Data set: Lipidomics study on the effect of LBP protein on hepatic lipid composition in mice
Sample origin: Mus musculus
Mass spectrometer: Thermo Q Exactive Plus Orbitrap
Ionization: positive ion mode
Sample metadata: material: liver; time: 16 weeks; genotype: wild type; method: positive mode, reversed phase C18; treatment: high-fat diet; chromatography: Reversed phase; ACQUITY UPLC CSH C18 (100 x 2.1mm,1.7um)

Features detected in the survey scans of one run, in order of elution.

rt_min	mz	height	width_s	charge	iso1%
17.01	311.127	2.1e5	10	-	-
17.01	283.191	1.5e5	11	-	-
17.01	216.924	1.2e5	8	-	-
17.01	911.806	1.1e5	8	-	-
17.01	469.406	8.7e4	7	-	-
17.03	750.562	3.2e5	11	-	-
17.03	243.124	1.1e5	8	-	-
17.03	221.191	9.8e4	10	-	-
17.03	239.201	9.2e4	10	-	-
17.13	663.457	6.5e5	11	-	-
17.17	365.107	4.5e5	11	-	-
17.20	959.806	5.3e5	8	1	62
17.20	313.238	2.9e5	9	-	-
17.20	311.127	2.2e5	8	-	-
17.20	827.715	2.1e5	8	1	69
17.20	277.911	1.3e5	8	-	-
17.20	464.147	8.8e4	8	-	-
17.22	885.734	4.7e5	7	-	-
17.22	685.207	4.2e5	11	-	-
17.22	921.792	3.8e5	7	1	75
17.22	253.217	3.1e5	10	-	-
17.22	911.743	3.0e5	5	-	-
17.22	1703.519	2.4e5	5	-	-
17.22	518.407	2.2e5	8	-	-
17.22	413.268	2.1e5	8	-	-
17.22	388.256	1.6e5	8	-	-
17.22	307.192	1.4e5	7	-	-
17.22	625.240	1.3e5	8	-	-
17.22	504.391	1.3e5	7	-	-
17.22	309.243	1.2e5	7	-	-
17.22	344.229	1.2e5	5	-	-
17.22	282.252	1.1e5	7	-	-
17.22	546.402	1.1e5	7	-	-
17.22	209.154	1.0e5	8	-	-
17.22	420.321	1.0e5	5	-	-
17.22	256.236	9.9e4	8	-	-
17.22	516.428	9.4e4	7	-	-
17.24	565.521	8.5e5	4	-	-
17.24	1651.487	4.4e5	5	-	-
17.24	1676.495	3.9e5	5	1	97
